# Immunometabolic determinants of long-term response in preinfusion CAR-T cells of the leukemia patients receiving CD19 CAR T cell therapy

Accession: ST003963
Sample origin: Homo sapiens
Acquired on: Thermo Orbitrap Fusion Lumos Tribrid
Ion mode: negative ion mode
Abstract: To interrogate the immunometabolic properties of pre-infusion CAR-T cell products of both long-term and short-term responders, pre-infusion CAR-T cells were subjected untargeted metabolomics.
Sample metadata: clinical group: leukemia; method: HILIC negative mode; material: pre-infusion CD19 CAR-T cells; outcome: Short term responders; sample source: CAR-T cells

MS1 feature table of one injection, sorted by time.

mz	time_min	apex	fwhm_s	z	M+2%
202.4755	7.24	9.8e4	4	-	-
122.9757	7.24	8.3e4	6	-	-
141.2475	7.24	2.9e4	14	-	-
94.9806	7.25	2.3e5	6	-	-
91.0301	7.25	1.6e5	6	-	-
72.9930	7.25	1.4e5	3	-	-
202.0451	7.25	7.6e4	3	-	-
116.0254	7.26	2.0e5	5	-	-
140.0353	7.26	3.2e4	8	-	-
111.0200	7.27	2.9e5	12	-	-
197.9636	7.27	5.8e4	12	-	-
201.6803	7.27	3.6e4	3	-	-
146.0248	7.27	3.2e4	115	-	-
202.0469	7.28	8.7e4	6	-	-
202.0540	7.28	8.3e4	5	-	-
522.9521	7.28	8.2e4	13	-	-
604.9559	7.28	4.3e4	14	-	-
604.9001	7.28	3.2e4	7	-	-
126.9050	7.28	2.9e4	62	-	-
116.0254	7.29	1.9e5	3	-	-
440.9491	7.29	1.2e5	24	-	-
249.0612	7.29	4.2e4	5	-	-
88.0040	7.30	2.1e5	9	-	-
89.8135	7.30	3.4e4	2	-	-
72.9931	7.31	1.7e5	5	-	-
98.0247	7.31	1.3e5	9	-	-
257.0278	7.31	1.1e5	4	-	-
156.9908	7.31	7.6e4	83	-	-
157.9707	7.31	4.2e4	26	-	-
316.9257	7.31	2.8e4	5	-	-
101.0244	7.32	1.3e5	8	-	-
115.0513	7.32	8.1e4	13	-	-
87.0087	7.33	1.5e5	4	-	-
202.0551	7.33	8.0e4	3	-	-
312.8229	7.33	3.5e4	58	-	-
112.9992	7.34	2.6e5	16	1	12
197.0548	7.34	3.1e4	8	-	-
519.0129	7.34	3.0e4	8	-	-
295.0499	7.35	3.0e5	7	-	-
94.9806	7.35	2.4e5	3	-	-
135.0299	7.35	1.5e5	9	-	-
235.0759	7.35	1.2e5	7	-	-
475.1902	7.35	6.6e4	4	-	-
335.0893	7.35	6.5e4	7	-	-
333.0739	7.35	6.3e4	7	-	-
178.2912	7.35	6.0e4	4	-	-
489.0341	7.35	4.7e4	6	-	-
96.9762	7.35	4.6e4	9	-	-
743.1826	7.35	3.3e4	6	-	-
79.9572	7.36	1.6e5	7	-	-
122.9758	7.36	1.4e5	7	-	-
202.0494	7.36	1.2e5	3	-	-
579.1751	7.36	1.1e5	4	1	-
661.1793	7.36	8.2e4	4	-	-
202.1120	7.36	6.2e4	6	-	-
453.1038	7.36	6.1e4	5	-	-
211.0753	7.36	3.9e4	7	-	-
199.1711	7.36	3.3e4	24	-	-
202.0962	7.37	2.9e5	5	-	-
101.0244	7.37	1.5e5	5	1	-
202.4726	7.37	1.3e5	4	-	-
202.1025	7.37	1.1e5	6	-	-
297.0469	7.37	9.8e4	7	-	-
267.0653	7.37	8.5e4	17	-	-
202.1091	7.37	6.4e4	6	-	-
89.8136	7.37	5.6e4	5	-	-
202.1150	7.37	5.4e4	8	-	-
287.0519	7.37	5.2e4	9	-	-
236.5893	7.37	4.5e4	6	-	-
111.0200	7.38	2.8e5	10	-	-
121.0444	7.38	2.2e5	7	-	-
411.0567	7.38	2.1e5	5	1	16
95.0251	7.38	1.3e5	39	-	-
202.1055	7.38	8.5e4	7	-	-
135.0506	7.38	6.2e4	35	-	-
151.0401	7.38	3.5e4	36	-	-
92.9749	7.38	3.3e4	52	-	-
251.0700	7.38	3.0e4	9	-	-
115.0401	7.39	2.4e5	15	-	-
98.0247	7.39	1.8e5	11	-	-
199.0231	7.39	1.6e5	2	-	-
100.0040	7.39	1.5e5	182	-	-
99.0088	7.39	1.3e5	37	-	-
91.0301	7.39	1.3e5	4	-	-
139.0015	7.39	1.3e5	3	-	-
147.0299	7.39	1.2e5	2	-	-
129.0557	7.40	1.6e5	6	-	-
359.9464	7.40	2.9e4	9	-	-
358.9459	7.42	2.1e5	17	-	-
500.9158	7.42	6.4e4	20	-	-
522.8977	7.42	4.6e4	11	-	-
125.0432	7.42	4.4e4	9	-	-
176.9293	7.42	3.2e4	42	-	-
141.0270	7.42	3.0e4	4	-	-
276.9427	7.43	1.6e5	30	-	-
336.9641	7.43	1.1e5	30	1	-
440.8946	7.43	6.9e4	15	-	-
300.9915	7.43	5.6e4	2	-	-
418.9671	7.43	5.4e4	16	-	-
442.9488	7.43	3.8e4	22	-	-
419.9133	7.43	2.8e4	30	-	-
266.0815	7.44	2.8e4	4	-	-
108.0125	7.46	8.6e4	6	-	-
141.0104	7.46	6.4e4	8	-	-
478.9338	7.46	4.5e4	22	-	-
190.0155	7.47	8.9e4	5	-	-
578.8387	7.47	3.2e4	16	-	-
518.8715	7.47	3.1e4	14	-	-
128.0353	7.48	1.6e5	8	-	-
236.9528	7.48	5.2e4	61	-	-
72.9931	7.49	1.9e5	11	-	-
129.0557	7.49	1.6e5	6	-	-
91.0302	7.50	1.4e5	6	-	-
358.8916	7.50	9.4e4	26	-	-
418.9128	7.51	1.2e5	29	-	-
300.9917	7.51	7.7e4	4	-	-
73.0295	7.53	2.6e5	8	-	-
111.0200	7.53	2.6e5	10	-	-
436.8686	7.53	4.4e4	21	-	-
201.6851	7.54	1.1e5	4	-	-
202.0457	7.54	9.5e4	9	-	-
420.9673	7.54	3.3e4	25	-	-
200.9872	7.54	2.8e4	3	-	-
116.0254	7.55	1.9e5	21	-	-
119.9470	7.56	7.4e4	22	-	-
337.9096	7.57	3.3e4	28	-	-
156.0302	7.57	3.2e4	34	-	-
202.0890	7.58	2.6e5	7	-	-
496.8353	7.58	3.8e4	28	-	-
72.9931	7.59	2.0e5	16	-	-
130.0510	7.59	1.6e5	10	-	-
103.0037	7.59	1.3e5	3	-	-
201.6827	7.59	7.1e4	4	-	-
360.9459	7.60	5.3e4	28	-	-
202.0386	7.60	4.1e4	5	-	-
88.0404	7.61	7.6e4	10	-	-
212.0537	7.61	6.1e4	9	-	-
496.8900	7.62	3.2e4	28	-	-
119.0251	7.63	4.6e4	18	-	-
121.0295	7.64	1.8e5	47	-	-
91.0302	7.64	1.5e5	7	-	-
141.0225	7.64	1.1e5	9	-	-
141.0233	7.65	7.2e4	17	-	-
336.9097	7.66	1.9e5	31	-	-
194.9399	7.66	6.6e4	42	-	-
212.0652	7.66	4.2e4	9	-	-
202.0995	7.67	1.5e5	3	-	-
202.1058	7.67	1.1e5	3	-	-
202.0483	7.67	8.7e4	4	-	-
201.6858	7.67	6.7e4	5	-	-
89.8136	7.67	4.5e4	5	-	-
556.8561	7.67	3.1e4	28	-	-
126.0310	7.67	3.0e4	54	-	-
124.0040	7.67	2.9e4	11	-	-
616.8240	7.67	2.9e4	12	-	-
133.0142	7.68	2.9e5	2	-	-
257.0277	7.68	2.7e5	5	-	-
112.9992	7.68	2.7e5	28	-	-
111.0200	7.68	2.7e5	15	-	-
115.0401	7.68	2.2e5	20	-	-
175.0247	7.68	2.1e5	4	-	-
300.9916	7.68	1.3e5	5	-	-
139.0014	7.68	1.3e5	6	-	-
279.0096	7.68	1.0e5	5	-	-
215.0171	7.68	9.6e4	7	-	-
127.0149	7.68	8.7e4	104	-	-
236.9993	7.68	6.6e4	5	-	-
243.0120	7.68	4.1e4	4	-	-
189.0402	7.68	3.8e4	7	-	-
213.0012	7.68	3.7e4	15	-	-
129.0557	7.69	1.8e5	10	1	-
396.9306	7.69	1.1e5	31	-	-
278.9973	7.70	7.5e4	30	-	-
328.9587	7.70	6.2e4	25	-	-
338.9639	7.71	1.3e5	32	1	-
202.0549	7.71	1.0e5	4	-	-
91.0302	7.73	1.3e5	7	-	-
252.9785	7.74	7.2e4	54	-	-
141.0106	7.74	3.3e4	3	-	-
201.6824	7.76	6.7e4	6	-	-
516.8098	7.76	4.5e4	17	-	-
250.9814	7.77	1.7e5	58	-	-
202.0582	7.77	1.4e5	6	-	-
254.9065	7.77	1.2e5	31	-	-
99.0087	7.77	8.9e4	4	-	-
456.8432	7.77	5.5e4	27	1	-
414.8871	7.78	9.9e4	30	-	-
474.8536	7.78	8.4e4	22	-	-
396.8763	7.78	7.7e4	26	1	-
398.9305	7.78	6.5e4	27	-	-
438.9232	7.78	5.4e4	26	-	-
330.9559	7.78	4.4e4	22	-	-
358.9746	7.78	3.5e4	47	-	-
89.8136	7.78	3.4e4	7	-	-
416.8857	7.78	3.3e4	17	-	-
286.9507	7.80	4.6e4	53	-	-
165.0404	7.80	4.2e4	11	-	-
72.9931	7.81	1.8e5	4	-	-
113.9890	7.82	4.1e4	91	-	-
454.8719	7.83	3.5e4	19	-	-
